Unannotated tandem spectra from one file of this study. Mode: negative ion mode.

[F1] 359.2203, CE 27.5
BEGIN PEAKS
359.220/242
278.221/93
277.217/1000
59.014/260
END PEAKS

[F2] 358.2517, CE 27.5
BEGIN PEAKS
281.280/257
141.962/303
89.025/285
59.014/1000
END PEAKS

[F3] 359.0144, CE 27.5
BEGIN PEAKS
359.015/56
218.007/36
217.003/1000
201.025/234
174.992/204
59.014/801
END PEAKS

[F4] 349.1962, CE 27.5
BEGIN PEAKS
313.230/112
312.226/83
311.223/1000
293.212/232
274.767/38
101.025/32
59.014/90
END PEAKS

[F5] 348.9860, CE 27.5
BEGIN PEAKS
207.976/50
206.974/724
61.988/1000
END PEAKS

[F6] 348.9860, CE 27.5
BEGIN PEAKS
207.975/31
206.974/357
205.997/129
205.001/105
204.000/36
61.988/1000
END PEAKS

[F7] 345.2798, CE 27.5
BEGIN PEAKS
345.280/1000
211.051/22
124.024/17
59.014/21
END PEAKS

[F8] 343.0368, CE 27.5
BEGIN PEAKS
343.036/36
202.027/97
201.025/1000
157.035/71
59.014/790
END PEAKS

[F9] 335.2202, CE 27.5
BEGIN PEAKS
335.220/864
254.220/89
253.217/1000
113.993/32
99.006/117
59.014/583
END PEAKS

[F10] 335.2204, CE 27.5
BEGIN PEAKS
335.220/239
254.220/92
253.217/1000
69.959/34
59.014/173
END PEAKS

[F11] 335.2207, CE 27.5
BEGIN PEAKS
335.220/199
254.221/96
253.217/1000
59.014/194
END PEAKS

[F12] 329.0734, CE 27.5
BEGIN PEAKS
329.074/709
249.116/386
178.063/55
177.056/64
175.076/214
173.060/35
164.048/48
163.040/52
162.104/31
161.101/684
161.061/121
160.053/297
159.045/135
158.037/44
150.032/51
147.045/31
121.029/39
120.997/52
96.960/1000
59.014/38
END PEAKS

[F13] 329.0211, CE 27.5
BEGIN PEAKS
274.994/46
201.025/143
188.006/106
187.010/1000
170.978/103
160.016/48
159.015/605
143.020/31
117.004/77
59.014/460
END PEAKS

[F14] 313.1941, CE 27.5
BEGIN PEAKS
253.093/1000
185.009/385
156.913/330
138.005/365
103.079/303
59.014/768
END PEAKS

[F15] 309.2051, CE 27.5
BEGIN PEAKS
309.206/300
291.197/53
228.205/71
227.202/1000
197.118/94
59.014/230
END PEAKS

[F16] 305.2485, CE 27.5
BEGIN PEAKS
305.248/1000
71.014/5
59.014/6
END PEAKS

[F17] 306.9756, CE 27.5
BEGIN PEAKS
306.974/166
206.974/197
164.964/484
61.988/1000
END PEAKS

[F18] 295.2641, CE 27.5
BEGIN PEAKS
295.264/1000
292.217/10
291.726/8
184.086/8
112.986/56
98.956/38
96.960/12
68.996/42
61.988/12
END PEAKS

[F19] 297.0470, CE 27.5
BEGIN PEAKS
297.047/1000
282.995/18
281.016/53
279.232/24
265.985/19
264.984/187
237.098/24
223.028/55
208.977/14
183.012/74
149.009/427
93.001/18
89.043/69
74.991/52
71.096/20
59.014/98
END PEAKS

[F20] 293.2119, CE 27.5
BEGIN PEAKS
276.204/55
275.201/744
249.214/62
231.210/39
210.157/49
209.155/1000
167.134/61
166.131/81
165.128/81
59.014/40
END PEAKS

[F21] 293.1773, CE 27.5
BEGIN PEAKS
293.179/975
237.109/35
236.105/649
222.157/49
221.154/875
220.147/434
205.123/62
193.160/55
192.115/77
177.092/42
112.986/104
96.960/1000
71.014/75
68.996/88
END PEAKS

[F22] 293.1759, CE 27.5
BEGIN PEAKS
293.176/119
237.109/46
236.105/709
222.158/58
221.154/1000
220.147/477
205.123/68
192.115/65
177.092/47
71.014/85
END PEAKS

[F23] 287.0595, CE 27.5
BEGIN PEAKS
287.060/64
200.047/41
199.043/907
185.023/34
184.020/1000
154.009/182
153.001/40
59.014/35
END PEAKS

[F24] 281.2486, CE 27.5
BEGIN PEAKS
281.249/1000
END PEAKS

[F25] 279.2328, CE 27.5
BEGIN PEAKS
279.233/1000
END PEAKS

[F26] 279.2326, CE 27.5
BEGIN PEAKS
279.233/1000
END PEAKS

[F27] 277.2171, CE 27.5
BEGIN PEAKS
277.217/1000
69.382/16
59.014/8
END PEAKS

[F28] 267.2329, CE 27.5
BEGIN PEAKS
267.233/1000
98.956/7
96.960/5
59.014/5
END PEAKS

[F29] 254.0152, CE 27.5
BEGIN PEAKS
61.988/1000
59.014/50
END PEAKS

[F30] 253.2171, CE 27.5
BEGIN PEAKS
253.217/1000
69.845/14
59.014/24
END PEAKS

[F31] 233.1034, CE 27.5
BEGIN PEAKS
233.103/1000
218.074/40
217.072/908
173.046/53
161.064/34
149.010/638
134.994/68
93.035/39
74.991/70
59.014/183
END PEAKS

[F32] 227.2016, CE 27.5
BEGIN PEAKS
227.202/1000
183.139/6
69.956/9
END PEAKS

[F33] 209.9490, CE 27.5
BEGIN PEAKS
209.949/720
61.988/1000
END PEAKS

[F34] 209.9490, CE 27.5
BEGIN PEAKS
209.949/394
61.988/1000
END PEAKS

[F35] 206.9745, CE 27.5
BEGIN PEAKS
206.974/104
61.988/1000
END PEAKS

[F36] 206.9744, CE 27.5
BEGIN PEAKS
206.974/111
61.988/1000
END PEAKS

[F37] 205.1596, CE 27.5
BEGIN PEAKS
205.160/1000
189.129/15
69.247/13
59.014/11
END PEAKS

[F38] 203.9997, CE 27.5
BEGIN PEAKS
61.988/1000
60.017/51
59.014/118
END PEAKS

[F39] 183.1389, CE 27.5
BEGIN PEAKS
183.139/1000
END PEAKS

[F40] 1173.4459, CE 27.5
BEGIN PEAKS
1173.446/495
482.260/57
481.257/1000
253.217/165
245.043/339
171.006/118
152.996/669
96.970/41
END PEAKS

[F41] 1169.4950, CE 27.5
BEGIN PEAKS
1169.495/179
482.260/66
481.257/1000
253.217/196
245.043/409
227.032/33
171.006/110
152.996/547
96.970/35
END PEAKS

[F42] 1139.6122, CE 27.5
BEGIN PEAKS
462.112/65
461.109/1000
446.085/244
313.035/32
299.056/78
298.048/130
297.040/77
284.032/76
283.025/341
255.030/476
END PEAKS

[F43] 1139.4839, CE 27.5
BEGIN PEAKS
1139.484/294
482.260/56
481.257/1000
253.217/284
245.043/592
171.006/144
152.996/617
96.970/40
78.959/551
END PEAKS

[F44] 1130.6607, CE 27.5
BEGIN PEAKS
477.281/70
476.278/975
402.242/35
171.006/200
152.996/214
96.970/69
78.959/1000
END PEAKS

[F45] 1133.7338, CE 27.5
BEGIN PEAKS
545.297/58
309.207/569
296.231/41
295.228/1000
291.197/185
277.217/157
253.093/133
197.118/79
195.139/147
171.103/38
END PEAKS

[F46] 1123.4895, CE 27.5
BEGIN PEAKS
1123.489/193
482.261/48
481.257/1000
253.217/189
245.043/374
171.006/98
152.996/503
78.959/412
END PEAKS

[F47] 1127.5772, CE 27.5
BEGIN PEAKS
582.275/67
581.273/1000
545.299/50
309.208/85
253.093/34
END PEAKS

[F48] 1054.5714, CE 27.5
BEGIN PEAKS
509.271/46
508.268/1000
311.223/249
293.212/137
211.134/54
196.038/83
193.123/33
171.103/82
140.012/51
78.959/228
END PEAKS

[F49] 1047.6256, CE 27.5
BEGIN PEAKS
445.208/57
307.191/60
293.212/424
289.181/58
275.202/32
253.093/120
235.082/46
227.129/115
209.118/1000
163.113/40
83.050/32
END PEAKS

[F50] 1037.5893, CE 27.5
BEGIN PEAKS
707.349/65
415.145/114
397.135/56
330.236/50
329.233/1000
309.207/221
229.144/160
211.134/263
197.118/78
183.139/42
171.103/90
99.082/36
END PEAKS

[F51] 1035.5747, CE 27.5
BEGIN PEAKS
707.349/67
415.145/119
397.135/63
328.221/39
327.217/1000
309.207/239
291.197/66
229.144/120
221.118/34
211.134/191
197.118/66
171.103/168
85.029/50
END PEAKS

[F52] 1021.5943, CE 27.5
BEGIN PEAKS
415.145/55
397.135/41
330.236/32
329.233/1000
293.212/148
201.113/242
171.103/264
139.113/37
127.113/57
125.097/31
END PEAKS

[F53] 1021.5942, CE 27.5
BEGIN PEAKS
415.145/55
397.134/37
330.236/38
329.233/1000
293.212/152
201.113/179
171.103/287
139.113/39
127.113/45
END PEAKS

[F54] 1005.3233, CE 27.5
BEGIN PEAKS
300.059/39
299.056/1000
284.032/567
END PEAKS

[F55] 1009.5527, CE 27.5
BEGIN PEAKS
480.244/47
479.241/1000
311.223/308
293.212/154
211.134/53
207.103/33
193.123/47
185.022/33
171.103/111
167.011/108
110.985/115
78.959/172
END PEAKS

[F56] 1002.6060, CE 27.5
BEGIN PEAKS
482.261/54
481.257/1000
253.217/128
245.043/294
171.007/78
152.996/411
78.959/276
END PEAKS

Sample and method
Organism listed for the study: Boehmeria nivea
Instrument: Q Exactive
Study: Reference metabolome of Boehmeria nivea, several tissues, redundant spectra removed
